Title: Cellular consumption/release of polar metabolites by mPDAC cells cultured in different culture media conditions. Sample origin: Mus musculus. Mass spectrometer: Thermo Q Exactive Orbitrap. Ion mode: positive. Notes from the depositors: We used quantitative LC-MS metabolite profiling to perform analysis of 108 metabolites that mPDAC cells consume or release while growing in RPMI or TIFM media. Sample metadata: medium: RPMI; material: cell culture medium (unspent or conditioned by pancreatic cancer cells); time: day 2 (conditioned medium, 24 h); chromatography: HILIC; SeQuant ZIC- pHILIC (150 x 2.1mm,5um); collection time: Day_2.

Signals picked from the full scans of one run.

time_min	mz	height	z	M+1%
6.24	132.087	8.2e5	-	-
6.26	268.135	6.4e5	-	-
6.32	172.054	6.7e5	-	-
6.44	204.124	7.8e5	-	-
6.46	116.064	1.0e6	-	-
6.48	167.093	9.4e6	-	-
6.50	185.165	3.5e6	1	11
6.50	127.073	8.3e5	-	-
6.54	81.045	1.3e6	-	-
6.54	199.181	6.4e5	-	-
6.56	132.097	3.3e6	-	-
6.56	132.109	1.8e6	-	-
6.56	83.061	1.5e6	-	-
6.56	132.094	8.0e5	-	-
6.56	132.114	7.0e5	-	-
6.58	168.097	4.4e6	-	-
6.58	133.100	1.6e6	-	-
6.58	172.117	7.6e5	-	-
6.60	132.102	5.7e8	1	7
6.60	212.096	4.5e7	1	6
6.60	86.097	2.5e7	1	4
6.60	173.129	6.8e6	1	9
6.60	138.122	3.3e6	-	-
6.60	194.085	2.4e6	1	9
6.60	370.234	2.3e6	1	18
6.60	343.190	1.9e6	1	12
6.60	141.040	1.1e6	-	-
6.64	132.118	1.1e6	-	-
6.64	132.110	1.0e6	-	-
6.66	132.097	4.2e6	-	-
6.66	404.172	2.1e6	1	21
6.66	134.106	2.0e6	-	-
6.70	273.077	1.3e7	1	11
6.70	312.112	5.8e6	-	-
6.70	295.059	3.5e6	1	12
6.72	141.034	2.2e7	1	6
6.72	294.101	1.1e6	-	-
6.72	336.085	1.0e6	1	15
6.72	140.037	6.8e5	-	-
6.74	133.032	8.5e6	-	-
